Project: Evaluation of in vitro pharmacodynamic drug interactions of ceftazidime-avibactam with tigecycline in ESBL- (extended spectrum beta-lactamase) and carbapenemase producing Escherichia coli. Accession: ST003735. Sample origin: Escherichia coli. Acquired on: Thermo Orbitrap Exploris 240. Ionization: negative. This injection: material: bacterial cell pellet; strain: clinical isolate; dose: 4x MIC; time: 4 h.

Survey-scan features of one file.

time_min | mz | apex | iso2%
0.37 | 136.052 | 3.7e5 | -
0.37 | 134.036 | 3.7e5 | -
0.37 | 122.036 | 3.6e5 | -
0.37 | 110.036 | 3.5e5 | -
0.37 | 147.068 | 3.2e5 | -
0.37 | 116.026 | 3.2e5 | -
0.37 | 150.067 | 2.9e5 | -
0.37 | 104.026 | 2.8e5 | -
0.37 | 144.057 | 2.7e5 | -
0.37 | 96.057 | 2.7e5 | -
0.37 | 138.067 | 2.6e5 | -
0.37 | 95.025 | 2.5e5 | -
0.37 | 79.030 | 2.5e5 | -
0.37 | 108.020 | 2.4e5 | -
0.37 | 134.073 | 2.2e5 | -
0.37 | 107.025 | 2.2e5 | -
0.37 | 66.018 | 2.1e5 | -
0.37 | 108.057 | 1.9e5 | -
0.37 | 69.010 | 1.9e5 | -
0.37 | 99.020 | 1.8e5 | -
0.37 | 149.047 | 1.7e5 | -
0.37 | 81.046 | 1.7e5 | -
0.37 | 137.036 | 1.7e5 | -
0.37 | 93.010 | 1.5e5 | -
0.37 | 121.041 | 1.4e5 | -
0.37 | 117.021 | 1.3e5 | -
0.37 | 158.047 | 1.2e5 | -
0.37 | 120.020 | 1.1e5 | -
0.37 | 125.036 | 1.0e5 | -
0.37 | 114.936 | 1.0e5 | -
0.37 | 60.019 | 1.0e5 | -
0.37 | 178.062 | 1.0e5 | -
0.37 | 143.036 | 9.7e4 | -
0.37 | 89.015 | 9.2e4 | -
0.37 | 135.068 | 9.2e4 | -
0.37 | 170.047 | 9.0e4 | -
0.37 | 142.041 | 8.7e4 | -
0.37 | 133.041 | 8.3e4 | -
0.37 | 135.057 | 8.3e4 | -
0.37 | 135.031 | 7.7e4 | -
0.38 | 146.073 | 1.8e5 | -
0.38 | 164.083 | 7.9e4 | -
0.43 | 136.863 | 8.5e4 | -
0.44 | 171.832 | 1.6e5 | -
0.46 | 73.030 | 1.0e5 | -
0.47 | 107.036 | 1.3e6 | -
0.47 | 145.052 | 1.3e6 | -
0.47 | 132.057 | 9.8e5 | -
0.47 | 124.052 | 7.9e5 | -
0.47 | 130.041 | 7.3e5 | -
0.47 | 120.057 | 6.6e5 | -
0.47 | 131.036 | 5.7e5 | -
0.47 | 118.041 | 5.6e5 | -
0.47 | 105.046 | 5.0e5 | -
0.47 | 66.010 | 4.0e5 | -
0.47 | 65.999 | 3.5e5 | -
0.47 | 90.010 | 2.9e5 | -
0.47 | 116.026 | 2.6e5 | -
0.47 | 107.025 | 2.2e5 | -
0.47 | 104.026 | 2.1e5 | -
0.47 | 146.073 | 2.0e5 | -
0.47 | 134.060 | 1.0e5 | -
0.47 | 155.037 | 9.5e4 | -
0.47 | 143.036 | 9.3e4 | -
0.47 | 142.041 | 8.7e4 | -
0.47 | 117.021 | 7.8e4 | -
0.49 | 83.025 | 1.3e6 | -
0.53 | 174.068 | 8.1e4 | -
0.54 | 136.863 | 7.8e4 | -
0.55 | 171.832 | 1.8e5 | -
0.57 | 66.010 | 3.7e5 | -
0.59 | 91.030 | 1.2e6 | -
0.59 | 68.014 | 6.4e5 | -
0.59 | 90.010 | 2.8e5 | -
0.59 | 160.063 | 1.1e5 | -
0.60 | 136.863 | 7.7e4 | -
0.65 | 160.936 | 8.1e4 | -
0.66 | 136.052 | 2.9e5 | -
0.66 | 134.036 | 2.3e5 | -
0.66 | 641.090 | 2.0e5 | -
0.66 | 177.078 | 1.9e5 | -
0.67 | 109.041 | 1.4e6 | -
0.67 | 107.036 | 1.2e6 | -
0.67 | 145.052 | 9.7e5 | -
0.67 | 132.057 | 9.5e5 | -
0.67 | 124.052 | 9.1e5 | -
0.67 | 130.041 | 6.4e5 | -
0.67 | 92.025 | 6.2e5 | -
0.67 | 120.057 | 6.1e5 | -
0.67 | 133.052 | 5.4e5 | -
0.67 | 118.041 | 5.3e5 | -
0.67 | 147.068 | 4.2e5 | -
0.67 | 697.556 | 4.1e5 | -
0.67 | 131.036 | 4.0e5 | -
0.67 | 82.030 | 3.7e5 | -
0.67 | 148.052 | 3.5e5 | -
0.67 | 123.057 | 3.4e5 | -
0.67 | 65.999 | 3.4e5 | -
0.67 | 121.052 | 3.4e5 | -
0.67 | 105.046 | 3.4e5 | -
0.67 | 569.474 | 3.3e5 | -
0.67 | 150.067 | 2.9e5 | -
0.67 | 489.278 | 2.9e5 | -
0.67 | 110.036 | 2.9e5 | -
0.67 | 144.057 | 2.8e5 | -
0.67 | 485.069 | 2.6e5 | -
0.67 | 122.036 | 2.5e5 | -
0.67 | 107.025 | 2.4e5 | -
0.67 | 138.067 | 2.4e5 | -
0.67 | 205.073 | 2.1e5 | -
0.67 | 200.094 | 2.0e5 | -
0.67 | 146.073 | 2.0e5 | -
0.67 | 161.083 | 1.9e5 | -
0.67 | 108.057 | 1.6e5 | -
0.67 | 149.047 | 1.6e5 | -
0.67 | 539.480 | 1.5e5 | -
0.67 | 174.079 | 1.2e5 | -
0.68 | 651.605 | 1.7e6 | 15
0.68 | 313.079 | 1.6e6 | -
0.68 | 567.511 | 1.1e6 | 27
0.68 | 366.338 | 9.1e5 | -
0.68 | 581.527 | 8.3e5 | 15
0.68 | 609.558 | 8.2e5 | 19
0.68 | 727.566 | 6.6e5 | -
0.68 | 639.520 | 5.8e5 | -
0.68 | 571.497 | 5.5e5 | 35
0.68 | 599.529 | 4.5e5 | 30
0.68 | 598.516 | 4.4e5 | -
0.68 | 653.536 | 4.3e5 | -
0.68 | 667.546 | 4.3e5 | -
0.68 | 66.172 | 4.3e5 | -
0.68 | 625.505 | 3.8e5 | -
0.68 | 726.558 | 3.5e5 | -
0.68 | 626.547 | 3.2e5 | -
0.68 | 297.047 | 3.0e5 | -
0.68 | 69.287 | 2.9e5 | -
0.68 | 314.078 | 2.8e5 | -
0.68 | 527.469 | 2.6e5 | -
0.68 | 715.546 | 2.6e5 | -
0.68 | 513.489 | 2.6e5 | -
0.68 | 352.323 | 2.4e5 | -
0.68 | 443.411 | 2.4e5 | -
0.68 | 651.520 | 2.4e5 | -
0.68 | 171.832 | 2.1e5 | -
0.68 | 549.525 | 2.1e5 | -
0.68 | 452.375 | 1.9e5 | -
0.68 | 599.489 | 1.8e5 | -
0.68 | 679.551 | 1.7e5 | -
0.68 | 543.463 | 1.6e5 | -
0.68 | 525.453 | 1.4e5 | -
0.68 | 136.863 | 1.3e5 | -
0.68 | 527.505 | 1.2e5 | -
0.69 | 449.437 | 2.2e6 | -
0.69 | 493.499 | 2.1e6 | 10
0.69 | 491.484 | 1.8e6 | -
0.69 | 535.546 | 1.5e6 | -
0.69 | 157.124 | 1.3e6 | -
0.69 | 507.515 | 1.1e6 | -
0.69 | 577.593 | 9.4e5 | -
0.69 | 533.530 | 9.3e5 | 23
0.69 | 310.275 | 8.7e5 | -
0.69 | 549.562 | 8.2e5 | -
0.69 | 575.577 | 7.7e5 | -
0.69 | 428.375 | 7.3e5 | -
0.69 | 393.374 | 6.1e5 | -
0.69 | 396.219 | 5.9e5 | -
0.69 | 435.421 | 5.0e5 | -
0.69 | 591.608 | 4.1e5 | -
0.69 | 412.380 | 4.1e5 | -
0.69 | 437.437 | 4.1e5 | -
0.69 | 401.364 | 3.6e5 | -
0.69 | 351.233 | 3.6e5 | -
0.69 | 507.478 | 3.3e5 | -
0.69 | 617.624 | 3.2e5 | -
0.69 | 471.442 | 3.0e5 | -
0.69 | 442.391 | 2.8e5 | -
0.69 | 315.076 | 2.6e5 | -
0.69 | 352.213 | 2.6e5 | -
0.69 | 338.307 | 2.6e5 | -
0.69 | 441.395 | 2.6e5 | -
0.69 | 296.260 | 2.6e5 | -
0.69 | 519.515 | 2.5e5 | -
0.69 | 479.483 | 2.5e5 | -
0.69 | 166.041 | 2.4e5 | -
0.69 | 555.536 | 2.4e5 | -
0.69 | 313.286 | 2.4e5 | -
0.69 | 477.468 | 2.4e5 | -
0.69 | 387.349 | 2.3e5 | -
0.69 | 91.022 | 2.3e5 | -
0.69 | 457.354 | 2.2e5 | -
0.69 | 399.312 | 2.2e5 | -
0.69 | 429.359 | 2.1e5 | -
0.69 | 471.406 | 2.1e5 | -
0.69 | 445.354 | 2.0e5 | -
0.69 | 597.583 | 2.0e5 | -
0.69 | 443.338 | 1.9e5 | -
0.69 | 396.349 | 1.9e5 | -
0.69 | 487.437 | 1.9e5 | -
0.69 | 403.343 | 1.9e5 | -
0.69 | 513.453 | 1.9e5 | -
0.69 | 328.286 | 1.8e5 | -
0.69 | 185.083 | 1.7e5 | -
0.69 | 483.406 | 1.5e5 | -
0.69 | 563.553 | 1.4e5 | -
0.69 | 134.060 | 1.4e5 | -
0.69 | 469.390 | 1.4e5 | -
0.69 | 478.472 | 1.2e5 | -
0.70 | 423.421 | 2.1e6 | -
0.70 | 250.145 | 1.9e6 | -
0.70 | 465.468 | 1.4e6 | -
0.70 | 419.230 | 1.3e6 | -
0.70 | 417.323 | 1.1e6 | -
0.70 | 351.327 | 1.1e6 | -
0.70 | 171.068 | 7.2e5 | -
0.70 | 619.640 | 6.2e5 | -
0.70 | 403.235 | 6.2e5 | -
0.70 | 406.235 | 5.6e5 | -
0.70 | 233.191 | 5.6e5 | -
0.70 | 132.868 | 5.5e5 | -
0.70 | 423.385 | 5.3e5 | -
0.70 | 395.390 | 5.3e5 | -
0.70 | 443.375 | 4.0e5 | -
0.70 | 386.328 | 4.0e5 | -
0.70 | 465.432 | 3.9e5 | -
0.70 | 421.406 | 3.8e5 | -
0.70 | 633.655 | 3.5e5 | -
0.70 | 225.090 | 3.4e5 | -
0.70 | 485.421 | 3.0e5 | -
0.70 | 463.452 | 2.9e5 | -
0.70 | 426.360 | 2.7e5 | -
0.70 | 414.359 | 2.6e5 | -
0.70 | 592.612 | 2.6e5 | -
0.70 | 359.317 | 2.6e5 | -
0.70 | 661.687 | 2.5e5 | -
0.70 | 399.348 | 2.3e5 | -
0.70 | 505.499 | 2.3e5 | -
0.70 | 400.344 | 2.2e5 | -
0.70 | 410.328 | 2.2e5 | -
0.70 | 429.322 | 2.1e5 | -
0.70 | 459.370 | 2.1e5 | -
0.70 | 455.375 | 2.1e5 | -
0.70 | 445.390 | 1.9e5 | -
0.70 | 210.079 | 1.8e5 | -
0.70 | 483.442 | 1.7e5 | -
0.70 | 413.291 | 1.6e5 | -
0.70 | 237.090 | 1.2e5 | -
0.70 | 370.333 | 1.2e5 | -
0.71 | 421.227 | 1.6e6 | -
0.71 | 353.343 | 1.3e6 | -
0.71 | 453.395 | 1.2e6 | -
0.71 | 415.307 | 6.9e5 | -
0.71 | 389.292 | 6.8e5 | -
0.71 | 372.312 | 5.9e5 | -
0.71 | 379.359 | 5.3e5 | -
0.71 | 437.241 | 5.3e5 | -
0.71 | 317.140 | 5.3e5 | -
0.71 | 401.328 | 4.9e5 | -
0.71 | 359.281 | 3.9e5 | -
0.71 | 412.344 | 3.9e5 | -
0.71 | 320.162 | 3.4e5 | -
0.71 | 421.300 | 3.4e5 | -
0.71 | 387.313 | 2.9e5 | -
0.71 | 384.313 | 2.8e5 | -
0.71 | 357.302 | 2.7e5 | -
0.71 | 212.094 | 2.1e5 | -
0.71 | 413.328 | 1.9e5 | -
0.71 | 481.427 | 1.9e5 | -
0.71 | 659.671 | 1.8e5 | -
0.72 | 420.251 | 2.2e6 | -
0.72 | 401.291 | 5.7e5 | -
0.72 | 408.215 | 5.2e5 | -
0.72 | 425.364 | 4.3e5 | -
0.72 | 435.315 | 3.3e5 | -
0.72 | 385.333 | 2.5e5 | -
0.72 | 417.251 | 2.4e5 | -
0.72 | 521.530 | 1.6e5 | -
0.73 | 248.166 | 2.3e6 | -
0.73 | 337.311 | 2.1e6 | -
0.73 | 353.216 | 1.9e6 | -
0.73 | 309.280 | 1.6e6 | -
0.73 | 221.155 | 1.5e6 | -
0.73 | 349.242 | 1.2e6 | -
0.73 | 714.451 | 9.4e5 | -
0.73 | 169.834 | 8.9e5 | -
0.73 | 382.297 | 5.9e5 | -
0.73 | 365.237 | 5.4e5 | -
0.73 | 298.166 | 4.7e5 | -
0.73 | 373.260 | 4.2e5 | -
0.73 | 408.206 | 3.8e5 | -
0.73 | 317.270 | 3.7e5 | -
0.73 | 375.312 | 3.3e5 | -
0.73 | 621.582 | 2.5e5 | -
0.74 | 410.222 | 2.1e6 | 29
0.74 | 321.211 | 2.0e6 | -
0.74 | 379.253 | 1.6e6 | 38
0.74 | 425.258 | 1.5e6 | -
0.74 | 656.500 | 1.3e6 | -
0.74 | 565.520 | 1.1e6 | -
0.74 | 167.144 | 1.1e6 | -
0.74 | 167.837 | 1.1e6 | -
0.74 | 353.201 | 1.0e6 | -
0.74 | 254.140 | 9.9e5 | -
0.74 | 658.516 | 9.5e5 | -
0.74 | 240.059 | 8.7e5 | -
0.74 | 381.338 | 7.9e5 | -
0.74 | 567.536 | 7.6e5 | -
0.74 | 367.232 | 7.6e5 | -
0.74 | 700.436 | 7.5e5 | -
0.74 | 426.217 | 5.4e5 | -
0.74 | 241.057 | 5.3e5 | -
0.74 | 70.313 | 4.9e5 | -
0.74 | 70.817 | 4.7e5 | -
0.74 | 489.325 | 4.2e5 | -
0.74 | 315.254 | 4.1e5 | -
0.74 | 259.228 | 3.5e5 | -
0.75 | 193.087 | 2.2e6 | -
0.75 | 309.174 | 2.0e6 | -
0.75 | 539.505 | 1.6e6 | -
0.75 | 377.237 | 1.3e6 | -
0.75 | 134.895 | 1.1e6 | -
0.75 | 101.061 | 8.3e5 | -
0.75 | 397.227 | 7.2e5 | -
0.75 | 249.150 | 7.1e5 | -
0.75 | 191.108 | 6.2e5 | -
0.75 | 469.284 | 5.9e5 | -
0.75 | 563.505 | 5.2e5 | -
0.75 | 63.808 | 5.1e5 | -
0.75 | 595.566 | 4.9e5 | -
0.75 | 392.247 | 4.9e5 | -
0.75 | 224.028 | 4.4e5 | -
0.75 | 397.333 | 4.3e5 | -
0.75 | 551.505 | 4.2e5 | -
0.75 | 393.268 | 3.4e5 | -
0.75 | 134.865 | 3.3e5 | -
0.75 | 287.186 | 2.7e5 | -
0.76 | 511.473 | 2.1e6 | -
0.76 | 63.809 | 1.1e6 | -
0.76 | 461.294 | 8.1e5 | -
0.76 | 349.206 | 7.1e5 | -
0.76 | 301.238 | 6.4e5 | -
0.76 | 355.322 | 5.1e5 | -
0.76 | 337.185 | 4.9e5 | -
0.76 | 347.208 | 4.4e5 | -
0.76 | 525.489 | 4.4e5 | -
0.76 | 388.225 | 4.4e5 | -
0.76 | 341.306 | 4.0e5 | -
0.76 | 136.892 | 3.9e5 | -
0.76 | 327.254 | 3.4e5 | -
0.76 | 177.092 | 3.4e5 | -
0.76 | 337.236 | 3.3e5 | -
0.76 | 331.213 | 3.0e5 | -
0.77 | 630.485 | 1.8e6 | -
0.77 | 277.217 | 1.4e6 | -
0.77 | 137.025 | 5.8e5 | -
0.77 | 195.078 | 5.6e5 | -
0.77 | 275.223 | 4.2e5 | -
0.77 | 375.257 | 2.9e5 | -
0.77 | 375.203 | 2.6e5 | -
0.78 | 233.082 | 6.6e5 | -
0.78 | 487.310 | 4.7e5 | -
0.78 | 686.421 | 4.0e5 | -
0.78 | 535.473 | 3.6e5 | -
0.78 | 183.011 | 3.5e5 | -
0.78 | 329.270 | 3.4e5 | -
0.78 | 327.291 | 3.3e5 | -
0.78 | 497.458 | 3.3e5 | -
0.78 | 329.234 | 3.1e5 | -
0.78 | 341.270 | 2.5e5 | -
0.79 | 255.290 | 1.4e6 | -
0.79 | 201.014 | 8.8e5 | -
0.79 | 353.307 | 8.3e5 | -
0.79 | 509.457 | 7.2e5 | -
0.79 | 523.473 | 7.0e5 | -
0.79 | 325.275 | 5.4e5 | -
0.79 | 283.155 | 4.1e5 | -
0.79 | 355.286 | 2.6e5 | -
0.80 | 323.169 | 4.9e5 | -
0.80 | 373.187 | 3.0e5 | -
0.80 | 251.202 | 2.7e5 | -
0.81 | 225.186 | 1.8e6 | -
0.81 | 211.170 | 7.9e5 | -
0.81 | 363.240 | 2.8e5 | -
0.81 | 387.276 | 2.5e5 | -
0.82 | 787.549 | 1.8e6 | 14
0.82 | 239.129 | 1.7e6 | -
0.82 | 731.486 | 1.7e6 | -
0.82 | 717.471 | 1.3e6 | -
0.82 | 299.259 | 1.3e6 | -
0.82 | 120.901 | 8.2e5 | -
0.82 | 295.228 | 7.5e5 | -
0.82 | 679.455 | 7.0e5 | -
0.82 | 722.508 | 5.9e5 | -
0.82 | 195.139 | 5.2e5 | -
0.82 | 83.058 | 3.5e5 | -
0.82 | 81.501 | 3.5e5 | -
0.82 | 309.153 | 3.1e5 | -
0.82 | 261.150 | 2.8e5 | -
0.82 | 771.517 | 2.6e5 | -
0.82 | 421.245 | 2.4e5 | -
0.82 | 341.207 | 2.4e5 | -
